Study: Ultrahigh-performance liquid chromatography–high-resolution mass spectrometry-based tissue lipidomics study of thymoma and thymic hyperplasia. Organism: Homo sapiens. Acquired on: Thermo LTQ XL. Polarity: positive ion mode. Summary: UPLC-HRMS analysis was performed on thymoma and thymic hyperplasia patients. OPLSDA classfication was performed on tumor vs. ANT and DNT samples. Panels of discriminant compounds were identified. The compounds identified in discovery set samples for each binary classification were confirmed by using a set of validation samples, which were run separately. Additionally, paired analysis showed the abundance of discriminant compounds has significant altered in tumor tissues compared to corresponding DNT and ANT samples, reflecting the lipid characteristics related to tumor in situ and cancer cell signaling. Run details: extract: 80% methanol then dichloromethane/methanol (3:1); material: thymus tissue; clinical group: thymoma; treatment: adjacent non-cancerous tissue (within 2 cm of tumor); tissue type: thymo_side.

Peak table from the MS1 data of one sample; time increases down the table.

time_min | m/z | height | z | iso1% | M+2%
15.50 | 634.648 | 6.0e4 | 1 | 38 | 8
15.50 | 684.611 | 1.7e4 | 1 | 42 | -
15.50 | 918.774 | 1.4e4 | - | - | -
15.50 | 947.806 | 1.2e4 | - | - | -
15.52 | 872.709 | 2.1e4 | 1 | 59 | 23
15.52 | 874.322 | 1.5e4 | 1 | 80 | 56
15.52 | 679.705 | 1.0e4 | 1 | 65 | -
15.53 | 101.531 | 2.4e4 | - | - | -
15.53 | 891.703 | 2.3e4 | 1 | 74 | -
15.53 | 846.692 | 1.5e4 | 1 | 59 | -
15.53 | 979.833 | 1.4e4 | 1 | 45 | -
15.53 | 710.627 | 9.0e3 | 1 | 65 | -
15.53 | 914.726 | 7.9e3 | 1 | 36 | -
15.53 | 907.676 | 6.4e3 | 1 | 64 | -
15.53 | 265.008 | 6.1e3 | - | - | -
15.53 | 922.722 | 5.4e3 | - | - | -
15.53 | 954.829 | 5.1e3 | - | - | -
15.55 | 104.534 | 6.1e4 | - | - | -
15.55 | 101.420 | 4.2e4 | - | - | -
15.55 | 104.646 | 3.6e4 | - | - | -
15.55 | 917.718 | 1.9e4 | 1 | 64 | -
15.55 | 736.642 | 1.4e4 | 1 | 44 | -
15.55 | 914.741 | 9.9e3 | - | - | -
15.55 | 914.816 | 9.2e3 | - | - | -
15.55 | 138.054 | 7.6e3 | - | - | -
15.55 | 914.831 | 7.3e3 | - | - | -
15.57 | 950.799 | 3.3e4 | - | - | -
15.57 | 946.803 | 1.7e4 | - | - | -
15.57 | 876.764 | 1.2e4 | - | - | -
15.57 | 851.287 | 5.2e3 | - | - | -
15.58 | 978.830 | 2.0e4 | - | - | -
15.58 | 1009.305 | 1.6e4 | 1 | 60 | 54
15.58 | 1008.305 | 1.5e4 | - | - | -
15.58 | 788.673 | 9.5e3 | 1 | 56 | -
15.58 | 764.674 | 9.2e3 | - | - | -
15.58 | 114.065 | 8.1e3 | - | - | -
15.58 | 1004.846 | 6.3e3 | 1 | 68 | -
15.58 | 739.662 | 5.3e3 | - | - | -
15.58 | 945.796 | 5.1e3 | - | - | -
15.58 | 136.061 | 5.0e3 | - | - | -
15.60 | 966.810 | 4.9e4 | 1 | 62 | -
15.60 | 928.793 | 1.5e4 | 1 | 63 | -
15.60 | 695.700 | 1.4e4 | 1 | 43 | -
15.60 | 744.651 | 1.0e4 | 1 | 47 | -
15.60 | 817.705 | 6.8e3 | - | - | -
15.62 | 902.779 | 2.2e4 | 1 | 69 | 41
15.62 | 880.759 | 1.8e4 | - | - | -
15.62 | 699.594 | 1.1e4 | 1 | 44 | -
15.62 | 824.733 | 7.9e3 | 1 | 57 | -
15.62 | 790.690 | 7.9e3 | 1 | 45 | -
15.62 | 882.777 | 6.6e3 | 1 | 62 | -
15.62 | 632.632 | 6.5e3 | - | - | -
15.62 | 910.806 | 6.1e3 | - | - | -
15.62 | 949.823 | 6.1e3 | - | - | -
15.63 | 987.838 | 2.7e4 | - | - | -
15.63 | 911.730 | 6.3e3 | - | - | -
15.65 | 100.754 | 1.6e4 | - | - | -
15.65 | 836.732 | 1.1e4 | 1 | 57 | -
15.65 | 560.574 | 8.4e3 | - | - | -
15.65 | 932.743 | 6.5e3 | - | - | -
15.65 | 854.741 | 6.3e3 | - | - | -
15.65 | 838.749 | 6.2e3 | - | - | -
15.65 | 992.825 | 5.7e3 | - | - | -
15.65 | 561.578 | 5.0e3 | - | - | -
15.67 | 830.662 | 3.3e4 | 1 | 55 | -
15.67 | 103.869 | 2.2e4 | - | - | -
15.67 | 900.764 | 1.5e4 | - | - | -
15.67 | 762.658 | 8.1e3 | 1 | 59 | -
15.67 | 850.748 | 8.0e3 | 1 | 68 | -
15.67 | 100.642 | 8.0e3 | - | - | -
15.67 | 796.701 | 7.2e3 | - | - | -
15.67 | 877.768 | 6.1e3 | - | - | -
15.68 | 103.756 | 3.1e4 | - | - | -
15.68 | 1022.892 | 2.8e4 | - | - | -
15.68 | 100.530 | 2.2e4 | - | - | -
15.68 | 881.759 | 2.0e4 | 1 | 39 | -
15.68 | 932.763 | 6.2e3 | 1 | 52 | -
15.68 | 842.724 | 6.2e3 | - | - | -
15.68 | 103.980 | 5.3e3 | - | - | -
15.68 | 932.835 | 5.2e3 | - | - | -
15.70 | 986.835 | 4.5e4 | - | - | -
15.70 | 106.759 | 2.7e4 | - | - | -
15.70 | 909.794 | 2.4e4 | 1 | 34 | -
15.70 | 872.767 | 1.1e4 | 1 | 63 | -
15.70 | 915.818 | 6.1e3 | - | - | -
15.70 | 918.853 | 5.5e3 | - | - | -
15.71 | 102.092 | 5.6e4 | - | - | -
15.71 | 994.861 | 3.3e4 | 1 | 55 | -
15.71 | 855.741 | 2.5e4 | 1 | 58 | 20
15.71 | 196.855 | 1.4e4 | - | - | -
15.71 | 896.738 | 1.3e4 | - | - | -
15.71 | 105.094 | 1.1e4 | - | - | -
15.71 | 922.751 | 8.8e3 | 1 | 32 | -
15.71 | 993.849 | 5.7e3 | - | - | -
15.73 | 871.736 | 5.9e4 | 1 | 57 | 17
15.73 | 1023.895 | 1.8e4 | 1 | 43 | -
15.73 | 937.743 | 1.3e4 | 1 | 70 | -
15.73 | 196.857 | 1.2e4 | - | - | -
15.73 | 106.871 | 1.0e4 | - | - | -
15.73 | 916.743 | 7.4e3 | 1 | 59 | -
15.73 | 106.983 | 5.4e3 | - | - | -
15.75 | 974.834 | 1.1e4 | - | - | -
15.75 | 845.722 | 8.4e3 | 1 | 57 | -
15.75 | 931.805 | 5.4e3 | - | - | -
15.75 | 760.860 | 5.3e3 | 1 | 76 | -
15.76 | 868.759 | 1.9e4 | 1 | 44 | -
15.76 | 896.790 | 1.7e4 | 1 | 55 | 46
15.76 | 917.834 | 1.1e4 | - | - | -
15.76 | 724.642 | 8.4e3 | 1 | 38 | -
15.76 | 890.743 | 8.1e3 | 1 | 40 | -
15.76 | 888.724 | 7.5e3 | - | - | -
15.76 | 819.684 | 7.3e3 | - | - | -
15.76 | 890.811 | 7.2e3 | - | - | -
15.76 | 922.801 | 7.1e3 | 1 | 64 | -
15.76 | 942.766 | 6.2e3 | - | - | -
15.76 | 917.847 | 6.1e3 | - | - | -
15.76 | 990.858 | 4.9e3 | - | - | -
15.78 | 897.751 | 2.8e4 | 1 | 62 | 20
15.78 | 801.673 | 2.8e4 | 1 | 54 | 18
15.78 | 864.739 | 1.3e4 | - | - | -
15.78 | 894.771 | 6.9e3 | 1 | 68 | -
15.78 | 820.685 | 6.4e3 | - | - | -
15.78 | 889.743 | 6.3e3 | - | - | -
15.78 | 888.809 | 6.3e3 | - | - | -
15.78 | 944.858 | 5.2e3 | - | - | -
15.80 | 1000.848 | 7.2e3 | 1 | 61 | -
15.80 | 916.858 | 6.0e3 | 1 | 56 | -
15.80 | 916.877 | 5.0e3 | - | - | -
15.81 | 916.845 | 1.2e4 | - | - | -
15.81 | 972.817 | 7.4e3 | - | - | -
15.83 | 750.658 | 9.5e3 | 1 | 40 | -
15.83 | 832.712 | 8.5e3 | 1 | 56 | -
15.83 | 975.838 | 7.4e3 | - | - | -
15.83 | 866.723 | 6.5e3 | - | - | -
15.84 | 858.729 | 9.5e3 | 1 | 62 | -
15.84 | 909.693 | 9.3e3 | 1 | 80 | -
15.84 | 867.701 | 6.3e3 | 1 | 71 | -
15.86 | 104.758 | 6.7e4 | - | - | -
15.86 | 104.870 | 4.2e4 | - | - | -
15.86 | 893.719 | 4.0e4 | 1 | 57 | -
15.86 | 101.755 | 2.9e4 | - | - | -
15.86 | 892.737 | 2.0e4 | - | - | -
15.86 | 948.339 | 1.9e4 | 1 | 76 | 56
15.86 | 916.831 | 1.7e4 | - | - | -
15.86 | 196.858 | 1.2e4 | - | - | -
15.86 | 920.765 | 1.1e4 | - | - | -
15.86 | 935.707 | 9.0e3 | 1 | 49 | -
15.86 | 878.779 | 6.1e3 | - | - | -
15.86 | 998.870 | 5.5e3 | 1 | 62 | -
15.88 | 919.733 | 2.8e4 | 1 | 54 | -
15.88 | 251.143 | 1.2e4 | - | - | -
15.88 | 776.674 | 7.0e3 | - | - | -
15.88 | 973.822 | 5.3e3 | - | - | -
15.89 | 1054.293 | 4.5e4 | 1 | 82 | 67
15.89 | 1082.324 | 6.7e3 | - | - | -
15.89 | 942.858 | 6.0e3 | 1 | 64 | -
15.91 | 968.824 | 5.1e4 | 1 | 68 | -
15.91 | 1083.323 | 8.6e3 | 1 | 77 | 69
15.93 | 712.643 | 2.7e4 | 1 | 42 | 10
15.93 | 920.799 | 5.5e3 | - | - | -
15.96 | 145.169 | 6.3e4 | - | - | -
15.96 | 738.658 | 3.1e4 | 1 | 47 | -
15.96 | 930.809 | 1.9e4 | 1 | 67 | -
15.96 | 904.794 | 1.6e4 | 1 | 57 | -
15.96 | 866.780 | 1.5e4 | 1 | 61 | -
15.96 | 379.000 | 6.9e3 | - | - | -
15.96 | 874.724 | 6.2e3 | - | - | -
15.98 | 764.675 | 6.6e4 | 1 | 43 | -
15.98 | 792.706 | 6.4e4 | - | - | -
15.98 | 815.690 | 4.5e4 | 1 | 38 | -
15.98 | 878.758 | 3.8e4 | 1 | 57 | 20
15.98 | 802.689 | 6.0e3 | - | - | -
15.99 | 630.616 | 1.1e4 | - | - | -
15.99 | 117.138 | 9.7e3 | - | - | -
15.99 | 794.709 | 6.5e3 | - | - | -
15.99 | 385.349 | 6.1e3 | - | - | -
15.99 | 924.767 | 6.1e3 | - | - | -
15.99 | 272.937 | 5.8e3 | - | - | -
16.03 | 874.784 | 6.7e3 | 1 | 84 | -
16.04 | 102.092 | 6.8e4 | 1 | 3 | -
16.04 | 972.856 | 3.5e4 | 1 | 51 | 18
16.04 | 988.851 | 2.7e4 | - | - | -
16.04 | 895.734 | 2.3e4 | 1 | 45 | -
16.04 | 964.851 | 1.4e4 | 1 | 62 | 28
16.04 | 1061.821 | 1.2e4 | 1 | 57 | -
16.04 | 198.731 | 7.3e3 | - | - | -
16.04 | 105.318 | 6.3e3 | - | - | -
16.04 | 911.707 | 5.7e3 | 1 | 64 | -
16.04 | 874.756 | 5.3e3 | - | - | -
16.04 | 820.726 | 5.2e3 | - | - | -
16.04 | 956.825 | 5.1e3 | - | - | -
16.06 | 790.690 | 4.4e4 | 1 | 56 | -
16.06 | 105.206 | 1.9e4 | - | - | -
16.06 | 900.797 | 8.2e3 | - | - | -
16.06 | 883.769 | 7.2e3 | - | - | -
16.06 | 678.674 | 5.0e3 | - | - | -
16.08 | 948.818 | 1.2e4 | 1 | 61 | -
16.08 | 726.658 | 9.8e3 | - | - | -
16.08 | 920.848 | 8.0e3 | - | - | -
16.08 | 918.858 | 5.5e3 | 1 | 58 | -
16.09 | 870.753 | 5.7e4 | 1 | 50 | 11
16.09 | 970.841 | 5.2e4 | 1 | 64 | -
16.09 | 105.094 | 2.6e4 | - | - | -
16.09 | 976.850 | 1.5e4 | 1 | 71 | 24
16.09 | 989.854 | 1.4e4 | 1 | 89 | -
16.09 | 1002.865 | 9.8e3 | 1 | 65 | 37
16.09 | 137.045 | 6.7e3 | - | - | -
16.11 | 104.982 | 4.5e4 | - | - | -
16.11 | 922.750 | 1.0e4 | 1 | 21 | -
16.11 | 1037.822 | 6.8e3 | 1 | 72 | -
16.13 | 880.716 | 7.8e3 | 1 | 83 | -
16.13 | 950.813 | 5.6e3 | - | - | -
16.13 | 909.751 | 5.5e3 | - | - | -
16.13 | 915.680 | 5.4e3 | 1 | 50 | -
16.15 | 752.674 | 3.4e4 | 1 | 42 | -
16.15 | 102.533 | 2.6e4 | - | - | -
16.15 | 1022.358 | 2.5e4 | 1 | 86 | 66
16.15 | 102.645 | 1.5e4 | - | - | -
16.15 | 899.767 | 1.1e4 | 1 | 76 | -
16.15 | 899.707 | 1.0e4 | 1 | 62 | -
16.15 | 908.746 | 5.6e3 | - | - | -
16.16 | 1128.311 | 1.9e4 | 1 | 109 | 90
16.16 | 921.749 | 1.4e4 | - | - | -
16.16 | 1157.341 | 6.0e3 | 1 | 89 | 67
16.16 | 110.483 | 5.0e3 | - | - | -
16.18 | 892.770 | 1.8e4 | 1 | 74 | -
16.18 | 221.060 | 1.6e4 | - | - | -
16.18 | 265.195 | 6.4e3 | - | - | -
16.18 | 906.809 | 5.5e3 | 1 | 64 | -
16.18 | 878.778 | 5.4e3 | 1 | 62 | -
16.20 | 829.705 | 4.6e4 | 1 | 58 | 14
16.20 | 856.721 | 6.8e3 | 1 | 39 | -
16.21 | 932.824 | 1.0e4 | 1 | 62 | -
16.23 | 778.690 | 5.3e4 | 1 | 44 | 5
16.23 | 899.773 | 8.5e3 | - | - | -
16.25 | 804.705 | 3.2e4 | 1 | 46 | -
16.25 | 808.725 | 5.3e3 | - | - | -
16.26 | 833.740 | 1.6e4 | 1 | 33 | -
16.26 | 882.752 | 8.5e3 | 1 | 57 | 52
16.28 | 740.675 | 5.1e4 | 1 | 37 | 8
16.28 | 922.841 | 1.3e4 | 1 | 47 | -
16.28 | 884.772 | 9.5e3 | 1 | 35 | -
16.28 | 856.737 | 8.4e3 | 1 | 75 | -
16.28 | 946.782 | 8.4e3 | - | - | -
16.28 | 141.113 | 8.2e3 | - | - | -
16.28 | 974.814 | 6.5e3 | 1 | 73 | 59
16.28 | 911.789 | 5.3e3 | - | - | -
16.30 | 768.706 | 5.7e4 | 1 | 39 | -
16.30 | 948.799 | 5.1e4 | 1 | 61 | 21
16.32 | 130.158 | 1.6e4 | - | - | -
16.32 | 974.870 | 1.2e4 | 1 | 65 | 33
16.32 | 830.722 | 7.8e3 | 1 | 58 | -
16.32 | 797.661 | 6.2e3 | 1 | 48 | -
16.32 | 171.185 | 5.8e3 | - | - | -
16.32 | 103.122 | 5.2e3 | - | - | -
16.33 | 948.854 | 5.1e4 | 1 | 60 | 15
16.33 | 823.676 | 5.9e3 | 1 | 62 | -
16.35 | 872.741 | 6.2e3 | - | - | -
16.37 | 849.692 | 1.5e4 | 1 | 47 | -
16.37 | 922.830 | 1.4e4 | 1 | 32 | -
16.37 | 105.206 | 8.5e3 | - | - | -
16.38 | 847.737 | 6.2e3 | - | - | -
16.40 | 1069.347 | 6.9e4 | 1 | 76 | 42
16.40 | 1068.345 | 5.7e4 | - | - | -
16.40 | 1097.377 | 2.0e4 | 1 | 78 | 48
16.40 | 1096.375 | 1.6e4 | - | - | -
16.40 | 196.854 | 1.3e4 | - | - | -
16.40 | 924.755 | 1.3e4 | - | - | -
16.40 | 794.705 | 1.2e4 | - | - | -
16.40 | 924.842 | 1.2e4 | 1 | 61 | -
16.40 | 894.810 | 1.0e4 | - | - | -
16.40 | 820.719 | 9.3e3 | - | - | -
16.40 | 871.711 | 6.4e3 | - | - | -
16.42 | 102.980 | 2.3e4 | - | - | -
16.42 | 953.832 | 1.6e4 | 1 | 24 | -
16.42 | 897.814 | 1.3e4 | 1 | 79 | 29
16.42 | 198.736 | 6.9e3 | - | - | -
16.42 | 1039.837 | 5.5e3 | 1 | 79 | -
16.42 | 429.149 | 5.0e3 | - | - | -
16.43 | 754.690 | 3.5e4 | 1 | 48 | -
16.43 | 891.682 | 8.6e3 | 1 | 64 | -
16.43 | 224.195 | 7.8e3 | 2 | 40 | -
16.43 | 897.687 | 5.9e3 | 1 | 86 | -
16.43 | 318.300 | 5.5e3 | - | - | -
16.45 | 901.722 | 3.9e4 | 1 | 64 | -
16.45 | 896.822 | 2.1e4 | 1 | 62 | 50
16.45 | 917.696 | 1.9e4 | 1 | 66 | -
16.45 | 871.788 | 8.3e3 | - | - | -
16.45 | 925.760 | 7.8e3 | - | - | -
16.45 | 958.840 | 5.9e3 | - | - | -
16.45 | 896.901 | 5.5e3 | - | - | -
16.47 | 875.708 | 2.8e4 | 1 | 56 | 19
16.47 | 870.728 | 1.6e4 | 1 | 50 | -
16.47 | 198.732 | 7.1e3 | - | - | -
16.47 | 100.089 | 5.0e3 | - | - | -
16.50 | 196.858 | 1.0e4 | - | - | -
16.50 | 804.778 | 8.0e3 | - | - | -
16.50 | 136.061 | 5.9e3 | - | - | -
16.50 | 144.065 | 5.6e3 | - | - | -
16.50 | 808.718 | 5.1e3 | - | - | -
16.52 | 143.154 | 8.2e3 | - | - | -
16.52 | 138.054 | 6.4e3 | - | - | -
16.53 | 116.070 | 2.7e4 | - | - | -
16.53 | 158.964 | 5.2e3 | - | - | -
16.55 | 912.799 | 5.8e4 | 1 | 53 | 12
16.57 | 948.798 | 3.6e4 | 1 | 56 | -
16.57 | 976.829 | 2.6e4 | 1 | 59 | 24
16.57 | 416.372 | 5.2e3 | - | - | -
16.58 | 102.533 | 1.6e4 | - | - | -
16.58 | 105.648 | 1.0e4 | - | - | -
16.58 | 102.645 | 8.1e3 | - | - | -
16.58 | 1140.933 | 5.8e3 | 1 | 59 | -
16.58 | 910.782 | 5.4e3 | 1 | 47 | -
16.60 | 144.101 | 8.5e3 | - | - | -
16.62 | 1142.364 | 2.0e4 | 1 | 91 | 93
16.62 | 1172.396 | 7.6e3 | 1 | 61 | -
16.62 | 173.201 | 5.6e3 | - | - | -
16.62 | 1170.394 | 5.4e3 | 1 | 108 | -
16.64 | 798.745 | 7.0e3 | - | - | -
16.65 | 851.709 | 1.7e4 | 1 | 68 | -
16.65 | 826.697 | 9.2e3 | - | - | -
16.65 | 848.797 | 9.0e3 | - | - | -
16.65 | 867.682 | 7.1e3 | - | - | -
16.67 | 848.738 | 9.0e3 | - | - | -
16.68 | 872.857 | 4.6e4 | 1 | 47 | -
16.68 | 872.678 | 3.4e4 | - | - | -
16.68 | 898.689 | 2.7e4 | - | - | -
16.68 | 872.876 | 2.4e4 | 1 | 54 | -
16.68 | 103.204 | 1.8e4 | - | - | -
16.68 | 823.740 | 1.2e4 | - | - | -
16.68 | 825.691 | 1.1e4 | - | - | -
16.68 | 898.668 | 9.6e3 | - | - | -
16.68 | 872.554 | 8.9e3 | 2 | 126 | -
16.68 | 211.691 | 7.7e3 | - | - | -
16.68 | 198.740 | 6.7e3 | - | - | -
16.68 | 950.793 | 6.6e3 | - | - | -
16.70 | 900.842 | 4.2e4 | 1 | 29 | 43
16.70 | 198.735 | 1.8e4 | - | - | -
16.70 | 871.763 | 1.6e4 | - | - | -
16.70 | 901.843 | 1.5e4 | - | - | -
16.70 | 873.653 | 1.5e4 | - | - | -
16.70 | 873.626 | 1.1e4 | 3 | 125 | -
16.70 | 881.766 | 9.8e3 | - | - | -
16.70 | 939.809 | 9.7e3 | - | - | -
16.70 | 881.747 | 9.2e3 | - | - | -
16.70 | 872.479 | 7.8e3 | - | - | -
16.70 | 927.775 | 7.6e3 | - | - | -
16.70 | 850.757 | 6.7e3 | - | - | -
16.70 | 873.166 | 6.3e3 | - | - | -
16.70 | 231.707 | 5.9e3 | - | - | -
16.70 | 281.326 | 5.3e3 | - | - | -
16.71 | 903.736 | 4.7e4 | 1 | 68 | 20
16.71 | 196.853 | 3.9e4 | - | - | -
16.71 | 218.195 | 3.1e4 | 2 | 22 | -
16.71 | 893.697 | 2.9e4 | 1 | 50 | -
16.71 | 224.699 | 2.2e4 | - | - | -
16.71 | 198.732 | 2.1e4 | - | - | -
16.71 | 273.493 | 1.7e4 | - | - | -
16.71 | 855.744 | 1.7e4 | 1 | 62 | -
16.71 | 872.565 | 1.7e4 | 3 | 148 | -
16.71 | 873.584 | 1.6e4 | 3 | 99 | -
16.71 | 218.446 | 1.6e4 | - | - | -
16.71 | 875.758 | 1.5e4 | - | - | -
16.71 | 224.950 | 1.5e4 | 2 | 32 | -
16.71 | 794.923 | 1.5e4 | - | - | -
16.71 | 899.849 | 1.3e4 | - | - | -
16.71 | 225.202 | 1.1e4 | - | - | -
16.71 | 221.411 | 1.1e4 | - | - | -
16.71 | 873.107 | 9.4e3 | - | - | -
16.71 | 218.321 | 8.8e3 | - | - | -
16.71 | 1142.303 | 8.0e3 | - | - | -
16.71 | 196.934 | 7.8e3 | - | - | -
16.71 | 460.267 | 7.2e3 | - | - | -
16.71 | 487.038 | 6.8e3 | - | - | -
16.71 | 167.154 | 5.3e3 | - | - | -
16.73 | 100.313 | 3.8e4 | - | - | -
16.73 | 429.125 | 1.4e4 | - | - | -
16.73 | 942.808 | 1.0e4 | - | - | -
16.73 | 118.122 | 5.4e3 | - | - | -
16.74 | 196.855 | 2.9e4 | - | - | -
16.74 | 283.741 | 2.6e4 | - | - | -
16.74 | 954.844 | 2.5e4 | 1 | 60 | -
16.74 | 919.709 | 2.3e4 | 1 | 74 | -
16.74 | 873.681 | 1.8e4 | - | - | -
16.74 | 872.517 | 1.1e4 | - | - | -
16.74 | 872.537 | 1.1e4 | 2 | 106 | -
16.74 | 965.541 | 1.0e4 | - | - | -
16.74 | 198.720 | 7.7e3 | - | - | -
16.74 | 196.773 | 7.4e3 | - | - | -
16.74 | 900.950 | 6.7e3 | - | - | -
16.74 | 899.024 | 6.5e3 | - | - | -
16.74 | 280.263 | 6.1e3 | - | - | -
16.74 | 932.822 | 5.3e3 | - | - | -
16.76 | 900.720 | 1.1e4 | - | - | -
16.76 | 231.116 | 7.6e3 | - | - | -
16.76 | 949.859 | 6.3e3 | - | - | -
16.76 | 815.698 | 4.9e3 | - | - | -
16.77 | 900.877 | 9.7e3 | - | - | -
16.77 | 196.849 | 7.1e3 | - | - | -
16.77 | 901.859 | 7.0e3 | - | - | -
